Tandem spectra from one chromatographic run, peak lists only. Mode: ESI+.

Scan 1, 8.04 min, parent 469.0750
BEGIN PEAKS
452.324 [5.3%]
428.310 [7.2%]
418.834 [5.0%]
417.158 [5.0%]
412.228 [9.1%]
412.202 [5.5%]
412.189 [5.5%]
411.201 [100.0%]
387.159 [5.3%]
383.189 [5.0%]
370.130 [7.7%]
369.102 [5.3%]
369.002 [6.4%]
357.205 [14.9%]
329.193 [9.4%]
306.073 [5.3%]
287.091 [8.3%]
283.056 [5.3%]
283.033 [5.0%]
279.118 [5.3%]
254.991 [7.7%]
243.066 [8.9%]
217.035 [7.7%]
211.094 [5.3%]
196.891 [5.8%]
153.916 [5.5%]
112.887 [8.3%]
END PEAKS

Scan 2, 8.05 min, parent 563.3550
BEGIN PEAKS
522.814 [81.0%]
505.290 [96.8%]
505.243 [33.3%]
503.268 [30.2%]
497.179 [61.9%]
484.127 [38.1%]
459.155 [39.7%]
446.301 [42.9%]
441.808 [56.2%]
441.798 [28.6%]
439.102 [100.0%]
439.067 [31.7%]
439.021 [47.6%]
392.205 [28.6%]
386.201 [47.6%]
328.671 [60.3%]
305.140 [31.7%]
300.193 [28.6%]
296.062 [33.3%]
287.159 [41.3%]
286.906 [49.2%]
285.303 [34.9%]
271.139 [31.7%]
268.144 [31.7%]
239.097 [33.3%]
183.031 [36.5%]
168.131 [46.0%]
147.109 [28.6%]
END PEAKS

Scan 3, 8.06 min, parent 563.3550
BEGIN PEAKS
553.331 [45.9%]
537.298 [49.2%]
523.087 [95.1%]
521.313 [31.2%]
513.799 [34.4%]
513.318 [34.4%]
484.249 [39.4%]
470.239 [67.2%]
467.310 [52.5%]
460.257 [31.2%]
452.723 [47.5%]
442.233 [39.4%]
437.090 [31.2%]
420.947 [36.1%]
354.656 [29.5%]
350.081 [32.8%]
346.084 [60.7%]
341.682 [32.8%]
320.991 [41.0%]
289.199 [31.2%]
238.150 [29.5%]
224.112 [39.4%]
223.134 [37.7%]
195.039 [39.4%]
174.126 [34.4%]
133.086 [100.0%]
100.114 [29.5%]
100.074 [29.5%]
END PEAKS

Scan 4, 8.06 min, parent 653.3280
BEGIN PEAKS
605.313 [37.3%]
571.989 [33.9%]
570.955 [79.6%]
557.822 [42.4%]
547.342 [89.8%]
518.958 [42.4%]
483.368 [45.7%]
480.554 [33.9%]
447.865 [78.0%]
425.197 [35.6%]
403.214 [40.7%]
402.833 [33.9%]
398.211 [33.9%]
388.089 [32.2%]
376.949 [35.6%]
364.145 [59.3%]
353.208 [32.2%]
348.079 [44.1%]
339.956 [100.0%]
309.091 [40.7%]
269.103 [30.5%]
261.106 [33.9%]
236.206 [40.7%]
177.130 [40.7%]
99.988 [30.5%]
END PEAKS

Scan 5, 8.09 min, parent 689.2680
BEGIN PEAKS
680.380 [6.2%]
635.222 [10.1%]
628.152 [6.2%]
617.827 [7.8%]
609.030 [7.3%]
588.151 [6.5%]
577.309 [7.5%]
566.963 [16.1%]
565.310 [8.8%]
533.931 [5.7%]
480.053 [5.4%]
412.208 [30.3%]
411.200 [100.0%]
378.132 [8.6%]
280.121 [6.2%]
259.129 [6.2%]
233.176 [6.0%]
166.088 [4.7%]
117.090 [5.4%]
END PEAKS

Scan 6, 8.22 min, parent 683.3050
BEGIN PEAKS
669.211 [42.4%]
665.203 [30.5%]
661.331 [42.4%]
655.478 [39.0%]
634.786 [100.0%]
622.333 [52.6%]
621.186 [33.9%]
616.295 [45.8%]
602.214 [39.0%]
583.382 [54.2%]
563.391 [42.4%]
560.963 [37.3%]
546.641 [40.7%]
516.997 [62.7%]
509.050 [33.9%]
475.232 [30.5%]
405.269 [32.2%]
394.137 [33.9%]
388.712 [37.3%]
383.129 [33.9%]
376.141 [30.5%]
265.193 [44.1%]
215.966 [40.7%]
END PEAKS

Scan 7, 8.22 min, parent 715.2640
BEGIN PEAKS
634.745 [4.4%]
633.916 [2.5%]
632.816 [4.2%]
594.987 [2.7%]
591.967 [3.2%]
578.951 [2.5%]
572.263 [2.7%]
567.177 [2.5%]
540.224 [4.4%]
512.265 [3.1%]
477.247 [3.4%]
472.247 [4.0%]
463.307 [3.5%]
438.198 [17.4%]
437.196 [100.0%]
435.234 [4.8%]
401.143 [7.0%]
393.094 [3.6%]
364.161 [3.4%]
343.670 [2.8%]
330.019 [2.8%]
322.200 [2.8%]
301.080 [5.6%]
299.111 [3.4%]
259.285 [2.9%]
254.815 [3.6%]
223.141 [3.6%]
188.068 [3.8%]
END PEAKS

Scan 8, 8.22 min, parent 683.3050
BEGIN PEAKS
666.352 [38.2%]
643.063 [32.9%]
623.594 [25.0%]
614.764 [64.5%]
602.981 [31.6%]
599.161 [25.0%]
584.089 [100.0%]
560.982 [34.2%]
533.957 [27.6%]
527.797 [32.9%]
523.339 [23.7%]
488.091 [47.4%]
439.092 [55.3%]
406.244 [34.2%]
378.892 [36.8%]
368.964 [28.9%]
358.835 [23.7%]
329.174 [23.7%]
183.110 [56.6%]
166.087 [25.0%]
END PEAKS

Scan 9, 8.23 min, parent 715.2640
BEGIN PEAKS
691.359 [4.5%]
661.383 [5.9%]
591.949 [3.8%]
574.140 [4.3%]
572.947 [7.7%]
535.210 [3.2%]
534.063 [3.9%]
515.282 [6.3%]
438.198 [21.5%]
437.193 [100.0%]
429.217 [3.4%]
417.786 [3.4%]
415.004 [3.2%]
411.195 [5.0%]
409.421 [4.8%]
388.136 [3.2%]
342.058 [3.9%]
300.177 [3.6%]
236.088 [3.6%]
193.101 [6.3%]
156.991 [3.2%]
151.141 [3.4%]
100.049 [3.6%]
END PEAKS

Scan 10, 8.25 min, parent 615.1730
BEGIN PEAKS
609.669 [4.8%]
587.298 [4.2%]
556.766 [5.9%]
464.124 [3.8%]
461.296 [3.8%]
450.948 [4.8%]
355.148 [4.0%]
351.217 [10.7%]
338.109 [13.6%]
337.221 [4.5%]
337.177 [18.4%]
337.108 [100.0%]
336.216 [3.2%]
322.179 [3.7%]
318.174 [3.2%]
301.184 [11.7%]
301.074 [5.0%]
267.211 [3.2%]
265.139 [3.8%]
253.072 [3.7%]
235.168 [3.2%]
229.050 [3.7%]
223.102 [3.8%]
223.070 [3.7%]
211.159 [7.2%]
208.110 [5.9%]
207.100 [3.5%]
188.097 [3.2%]
END PEAKS

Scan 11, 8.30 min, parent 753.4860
BEGIN PEAKS
740.407 [60.0%]
739.736 [47.5%]
721.322 [47.5%]
721.252 [75.0%]
672.929 [62.5%]
671.985 [60.0%]
666.992 [50.0%]
554.300 [100.0%]
496.954 [45.0%]
473.165 [52.5%]
465.091 [90.0%]
357.152 [45.0%]
303.068 [45.0%]
245.075 [47.5%]
151.103 [57.5%]
END PEAKS

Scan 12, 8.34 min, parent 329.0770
BEGIN PEAKS
311.200 [13.3%]
297.136 [15.3%]
293.234 [13.3%]
289.164 [100.0%]
288.214 [42.0%]
287.218 [13.3%]
285.147 [16.7%]
283.253 [14.7%]
262.249 [19.3%]
251.144 [23.3%]
239.116 [30.0%]
223.103 [16.0%]
220.102 [22.7%]
210.123 [17.3%]
195.154 [40.0%]
187.080 [21.3%]
175.119 [25.3%]
172.120 [12.0%]
163.109 [13.3%]
162.056 [12.0%]
157.895 [18.0%]
150.025 [14.7%]
149.095 [13.3%]
145.065 [29.3%]
131.089 [39.3%]
129.068 [16.7%]
119.082 [13.3%]
79.058 [12.0%]
END PEAKS

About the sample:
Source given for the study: cover crops
Preparation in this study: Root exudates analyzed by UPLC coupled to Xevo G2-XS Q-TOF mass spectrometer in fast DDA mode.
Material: root exudate
Project: CoverCrop RootExudates LCMS/MS DDA
Keywords: cover crops
MassIVE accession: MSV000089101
